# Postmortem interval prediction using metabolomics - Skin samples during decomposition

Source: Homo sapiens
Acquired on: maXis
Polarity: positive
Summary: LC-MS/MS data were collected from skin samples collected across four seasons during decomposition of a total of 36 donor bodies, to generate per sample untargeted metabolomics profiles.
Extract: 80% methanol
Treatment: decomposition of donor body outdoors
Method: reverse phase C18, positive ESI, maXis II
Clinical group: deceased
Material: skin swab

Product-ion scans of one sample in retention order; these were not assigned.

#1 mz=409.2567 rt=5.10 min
strong: 409.259,407.253,148.059,390.269,130.046,261.223,183.105,407.029,262.222 | medium: 126.025,218.163,261.106,407.193,149.055,140.109,207.104,321.232,393.212,275.126,212.139,189.168,121.103

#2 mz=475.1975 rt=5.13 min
strong: 475.203,163.074,117.092,473.261,148.068,233.072,193.083,261.111,267.151,149.058,473.223,341.102 | medium: 89.044,458.247,297.224,114.072,149.022,171.150,457.318,265.100,127.119,456.225

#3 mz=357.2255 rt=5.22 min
strong: 179.067,357.229,163.074,355.279,105.032,355.209,121.026 | medium: 341.171,242.206,167.082,326.169,97.104,307.096,163.047,249.159,291.192,355.163,127.108,177.116,189.086,101.066,321.236

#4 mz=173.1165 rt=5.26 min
strong: 173.120,97.103,154.078,109.086 | medium: 137.046,132.005 | weak: 93.079

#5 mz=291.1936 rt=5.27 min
strong: 291.191 | medium: 273.171,275.203,289.182,145.089,289.153,282.161,95.088,125.101,149.078,107.076,163.106,274.177,179.100,105.031,247.181,111.041,149.098,95.073,185.116,173.100,247.136

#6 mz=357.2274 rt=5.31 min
strong: 163.076,179.067,105.033,355.279 | medium: 189.166,215.186,179.039,101.063,275.200,339.276,195.140,249.194,295.221,221.158,355.161,177.171,338.249,199.150,339.206,303.190,355.195,111.082

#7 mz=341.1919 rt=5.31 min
strong: 163.075,341.190 | medium: 339.116,269.138,339.155,183.134,209.107,339.182,283.211,324.201,125.065 | weak: 324.254,162.900,139.122,305.197,91.055,86.098,185.135,305.260,339.218,137.098,205.079

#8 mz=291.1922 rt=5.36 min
strong: 291.189,274.178 | medium: 193.126,289.181,93.073,177.128,111.033,187.053,213.193,273.193,161.097,273.116,97.105,176.119,171.096,247.165,263.182,269.074,221.059,225.062,247.212,219.171

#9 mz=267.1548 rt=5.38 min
strong: 267.157 | medium: 249.170,249.136,149.137,125.096,239.169,250.178,163.081,99.069,97.104,127.092,164.086,165.071,207.182,183.094,234.154,122.069,151.113,247.166 | weak: 133.067,233.173,177.164

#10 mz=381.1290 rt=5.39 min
strong: 193.122,291.198,365.222,379.100,363.254,379.126 | medium: 259.178,361.250,109.099,379.244,364.229,379.202,362.204,215.098,186.109,195.121,83.049,261.214,203.139,165.097,217.155,199.146

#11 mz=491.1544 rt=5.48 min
strong: 334.096 | medium: 475.108,149.060,105.032,389.091,197.011,371.079,267.053,476.105,285.067,160.989,335.099,179.001 | weak: 150.063,489.280,334.031,489.247,372.085,273.077,249.041,215.022,286.046

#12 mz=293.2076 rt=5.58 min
strong: 291.191,125.098,149.068,275.210,149.083,111.082,165.125,209.111,277.216,259.210,277.192,105.027,223.123,276.183,81.065,159.113,165.094,220.186,225.136,101.058,176.963,133.061

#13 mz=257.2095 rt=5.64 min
strong: 257.206,238.199,211.197 | medium: 173.121,117.075,99.080,178.179,97.055,184.146,239.127,125.097,139.154,239.205,133.080,239.164,163.066,109.094,191.172,230.076,221.187,157.117,250.136

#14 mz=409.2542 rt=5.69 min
strong: 409.253,391.239 | medium: 255.118,269.130,407.236,407.129,281.136,321.177,392.253,407.162,321.115,407.268,156.036,392.228,272.122,267.153,247.181,256.121,321.154,364.657,167.049,281.092

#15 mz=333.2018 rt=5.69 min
strong: 149.060,333.201 | medium: 105.031,150.058,149.031 | weak: 254.155,223.173,287.167,315.154,154.083,331.205,95.090,188.932,160.994,285.065,207.093,153.125,280.184,165.084,151.067,238.185,146.087

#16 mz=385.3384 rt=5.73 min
strong: 385.339 | medium: 322.302,84.080,383.200 | weak: 130.084,351.242,351.258,147.107,151.112,369.225,118.084,149.069,127.065,84.060,369.178,295.227,112.072,130.039,177.043,167.102,257.159,162.101

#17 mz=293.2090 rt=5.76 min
strong: 293.207,275.196,219.168 | medium: 291.197,291.165,276.205,177.120,219.125,145.104,159.121,277.212,207.137,119.075,109.064,105.071,141.092,191.141,229.201,164.110,209.123,97.064,165.089

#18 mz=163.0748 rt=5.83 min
strong: 163.073,105.035 | medium: 106.035 | weak: 104.933,107.082

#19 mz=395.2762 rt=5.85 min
strong: 395.279 | medium: 393.263,393.235,359.233,279.225,167.115,278.173,367.186,371.218 | weak: 307.279,271.162,139.121,333.111,246.213,298.211,205.162,134.064,370.195,378.265,233.186,362.290,377.304

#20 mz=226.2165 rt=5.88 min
strong: 226.213,209.151,127.111,169.157,114.082,123.089 | medium: 99.048,191.168,207.143,151.115,209.104,111.070,125.104,211.080,127.078,121.097,173.132,210.160,100.079,135.076,84.084,109.100

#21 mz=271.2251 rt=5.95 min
strong: 97.101,155.151,225.229,237.221,253.212,111.076,151.156,99.082,109.091,113.088,91.046,169.111,111.118,194.158,180.126,196.980,155.083,127.113,269.120,226.217,161.136,253.151

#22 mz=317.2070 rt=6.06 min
strong: 317.206,149.060 | medium: 150.061,105.034 | weak: 315.199,151.064,301.219,256.228,109.104,137.097,137.131,125.128,151.052,175.146,269.236,263.229,272.990,298.248,163.064,217.163,179.138,282.943

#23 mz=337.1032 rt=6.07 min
strong: 337.100,335.217 | medium: 261.214,243.194,163.071,247.131 | weak: 163.142,105.036,335.144,95.087,163.045,244.215,151.153,319.234,236.142,185.152,159.118,131.151,166.084,259.218,93.067,133.078

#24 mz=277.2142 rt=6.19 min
strong: 277.212 | medium: 231.216,93.070,147.119,107.076,161.133,95.083 | weak: 207.132,195.140,175.145,195.115,241.178,241.142,125.950,231.155,133.101,250.222,259.193,124.091,153.119,171.102,174.135

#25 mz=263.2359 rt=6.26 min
strong: 245.227,261.106,93.069,181.162,137.135,107.083,91.056,259.091,189.154,248.252,245.203,247.228,161.087,135.108,179.177,219.181,246.230,110.104,139.115,135.059,193.198,209.159

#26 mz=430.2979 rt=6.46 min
strong: 148.040,133.088 | medium: 411.362,166.052,102.037,177.111,89.060,393.332,88.045,366.282,149.037,428.259,412.325,412.304,299.217,100.033,121.101,134.094,150.038,163.075,253.193 | weak: 415.268

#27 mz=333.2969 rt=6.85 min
strong: 151.095,149.052,133.085,99.119 | medium: 183.211,89.055,123.046,301.184,152.094,113.127,128.153,145.098,97.103,151.002,85.105,331.150,209.077,152.003,315.257,127.146,315.086,316.132

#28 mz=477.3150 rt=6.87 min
strong: 477.318,335.218,247.130 | medium: 336.218,183.099,167.068,318.216,317.205,417.291,207.099,248.133,461.331,475.295 | weak: 325.194,283.169,163.098,459.294,334.184,247.077,248.106,208.104,475.341

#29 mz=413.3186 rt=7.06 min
strong: 413.322 | medium: 130.049,411.359,148.060,393.353 | weak: 130.023,395.246,131.041,148.083,95.086,99.060,348.279,395.358,396.302,105.074,379.303,254.247,394.261,125.119,131.057,253.202,377.293

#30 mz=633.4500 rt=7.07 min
strong: 633.454 | medium: 337.118,630.234 | weak: 631.440,630.436,335.219,338.113,631.228,631.492,335.186,365.117,319.164,251.251,261.113,345.273,630.485,249.133,155.170,305.250,630.611,455.361,256.159

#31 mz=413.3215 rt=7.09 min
strong: 413.319 | medium: 411.368,148.057,130.047,411.302 | weak: 199.146,394.347,209.121,265.242,195.122,323.005,295.226,173.129,383.365,102.055,111.087,394.301,149.058,317.259,379.298,145.100,353.314

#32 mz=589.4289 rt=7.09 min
strong: 589.430 | medium: 337.101,277.220,256.255,587.367,338.113,587.441 | weak: 249.187,587.483,179.095,95.085,395.375,89.056,257.257,293.127,265.192,294.189,229.165,233.073,149.060,185.122,259.251

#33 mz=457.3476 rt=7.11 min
strong: 457.348 | weak: 439.333,455.349,455.317,221.151,121.099,441.368,253.076,149.036,327.141,135.122,211.103,223.026,237.216,249.123,274.263,340.279,175.087,383.209,189.047,208.125,171.113

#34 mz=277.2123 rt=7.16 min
strong: 277.209,137.135,261.211 | medium: 121.082,273.074,155.145,135.122,231.864,257.132,234.094,149.017,123.072,109.087,243.204,111.118,163.122,217.198,107.053,233.231,149.846,231.969 | weak: 213.150

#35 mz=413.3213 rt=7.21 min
strong: 413.317,411.330,148.061 | medium: 239.189,411.361,295.222,395.374,411.293,181.126,291.200,171.075,177.126,205.179,145.098,168.072,347.268,261.219,264.237,311.222,195.143,150.130,211.159

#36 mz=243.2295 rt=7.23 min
strong: 243.227,215.101,207.119,89.043 | medium: 99.025,132.093,192.149,209.192,93.934

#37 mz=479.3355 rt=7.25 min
strong: 207.096,479.341,477.320,168.139 | medium: 461.304,295.230,283.178,208.085,208.050,168.074,123.081,208.112,168.122,309.226,195.094,477.193,159.105,477.222,458.294,128.067,229.120,91.057

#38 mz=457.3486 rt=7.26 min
strong: 455.349,457.343 | medium: 421.339,437.339,439.344,181.076,440.362,167.087 | weak: 438.336,231.124,247.164,229.161,114.986,167.143,258.102,126.132,191.080,229.193,313.267,146.090,312.265,173.127

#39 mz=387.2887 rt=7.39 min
strong: 387.289,385.348,311.236,135.114,175.138,173.133,385.264,199.138,277.171,269.226,147.107 | medium: 148.065,293.230,312.251,95.080,245.225,129.064,119.086,367.301,385.163,187.104,368.329

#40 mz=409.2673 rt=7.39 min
strong: 409.270 | medium: 129.091,209.132,114.048,268.141,279.224,407.309,407.277,148.060,95.084,363.345,221.223,130.047,130.027,211.131,261.214,163.150,242.158,199.137,262.221,161.124,193.097

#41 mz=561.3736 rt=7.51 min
strong: 561.374,267.154,249.144,559.390 | medium: 207.126,325.199,261.108,251.136,545.413,307.263,298.135,559.352,261.150,559.278,268.156,312.166,208.144,335.217,280.182,277.212,241.163,172.140

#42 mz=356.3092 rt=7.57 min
strong: 263.236,245.225,263.201,246.231,209.146,95.081,264.238,283.278,101.040,321.282 | medium: 321.312,340.273,141.132,175.091,165.123,163.112,227.147,237.181,81.072,121.105,255.201,163.142

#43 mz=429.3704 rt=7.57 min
strong: 429.365,427.331,412.369,411.362,427.252,427.363,331.252 | medium: 159.108,393.358,413.336,185.132,229.146,183.111,411.334,261.104,158.142,239.181,175.148,97.105,165.086,191.147,151.110

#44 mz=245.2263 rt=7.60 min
strong: 245.223,124.088 | medium: 175.124,121.101,189.159,175.104,165.120,94.069,133.110,175.151,226.220,209.127

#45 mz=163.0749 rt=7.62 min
strong: 163.073,105.034 | weak: 119.083,90.954

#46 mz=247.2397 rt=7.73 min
strong: 247.239,124.092 | medium: 163.143,191.172,93.064,165.161,135.117,149.134,123.113,109.110,124.068,95.076,165.113 | weak: 205.858,149.097

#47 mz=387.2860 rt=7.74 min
strong: 387.286 | medium: 105.035,103.038,367.284,91.052,369.284,248.253,339.345,126.138,148.061,171.083 | weak: 269.175,360.289,383.046,362.195,115.060,293.197,121.106,369.342,120.068,133.111,368.223

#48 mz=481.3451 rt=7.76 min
strong: 479.322,168.129,479.363,168.151,96.089,203.142,128.075,410.339,86.099,209.117,269.251,479.257,105.035,183.101,156.110,279.235,297.208,283.264,461.325,461.418,202.157,321.319

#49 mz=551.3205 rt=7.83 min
strong: 551.314 | medium: 549.382,495.253,549.318 | weak: 283.249,451.272,549.276,478.245,477.229,548.367,107.080,450.176,496.256,533.416,409.268,265.226,141.083,135.104,249.091,221.221,451.189,421.174

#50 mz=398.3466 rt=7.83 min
strong: 137.066,283.265,144.081,395.350,396.350,117.040,133.105,149.059,381.322,165.082,381.281,192.133,243.206,396.453,276.210,181.104,319.139,343.237,360.275,137.040,383.336,231.085

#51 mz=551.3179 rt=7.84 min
strong: 551.314,549.369 | weak: 449.246,549.264,321.144,548.339,211.097,235.231,339.297,477.255,183.212,495.242,118.084,164.106,266.209,495.167,451.259,549.467,271.228,217.147,339.084,449.299

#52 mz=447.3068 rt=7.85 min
strong: 303.225,445.232 | medium: 445.372,304.215,167.053,304.235,445.320,445.189,445.277,235.110,181.036,333.100,166.084,404.263,315.093,329.212,430.368,193.005,209.111,400.341,179.071,270.145

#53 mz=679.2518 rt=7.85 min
strong: 365.132,337.107 | medium: 366.142,677.458,367.130,339.114,677.362,676.501,365.040,337.059,178.951,563.354,265.244,366.096,151.098 | weak: 337.037,130.056,261.101,255.153,213.006,298.153,338.100

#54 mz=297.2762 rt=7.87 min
strong: 297.275 | medium: 239.241 | weak: 187.134,269.215,279.203,124.117,183.129,151.104,249.148,141.130,136.127,263.233,277.219,109.067,183.080,261.227,123.076,273.097

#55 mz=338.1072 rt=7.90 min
strong: 95.090,123.118,263.226,191.174,264.253,233.231,336.229,246.751,121.102,245.208,171.116,201.114,269.136,279.245,319.197,175.149,261.216,97.088

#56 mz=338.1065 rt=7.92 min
strong: 338.110 | medium: 245.207,174.131 | weak: 336.180,96.094,235.128,245.234,336.316,263.246,161.851,199.176,272.974,150.137,184.118,318.713,246.233,335.891,334.849

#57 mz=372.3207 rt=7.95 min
strong: 311.281,228.159,370.327,246.206,344.298,181.071,370.278,215.179,352.322,125.137,274.256,370.371,312.332 | medium: 178.926,114.090

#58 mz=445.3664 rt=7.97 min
strong: 443.348,443.323,427.349,443.298,315.081,223.141,409.355,381.329,209.116,428.357,173.137,442.367,245.150,425.322,277.009,315.240,301.230,111.045,187.114,202.975,315.034,341.210

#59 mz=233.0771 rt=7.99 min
strong: 233.081 | weak: 75.116,140.880

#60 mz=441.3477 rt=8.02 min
strong: 441.353 | medium: 147.127,439.331,231.212,337.255,127.107,239.191,193.154,421.368,258.987,209.133,235.170,269.163,325.243,323.314,339.270,207.117,359.004,301.233,406.366,121.103,283.174

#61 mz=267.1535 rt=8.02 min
strong: 267.153 | medium: 249.147,247.228,265.142,109.101,151.109,151.146,248.241,177.154,194.161,206.119,98.076,165.159 | weak: 250.146,250.185,247.191,265.241,135.120

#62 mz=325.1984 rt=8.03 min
strong: 325.198,323.293 | medium: 265.255,323.220,265.235,283.244,231.199,97.102,95.084,185.155 | weak: 215.253,171.138,200.176,165.084,178.127,111.112,266.228,323.074,181.162,206.092,109.087,323.134

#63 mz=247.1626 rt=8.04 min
strong: 124.082,202.222,231.135,247.161 | medium: 125.088,206.099
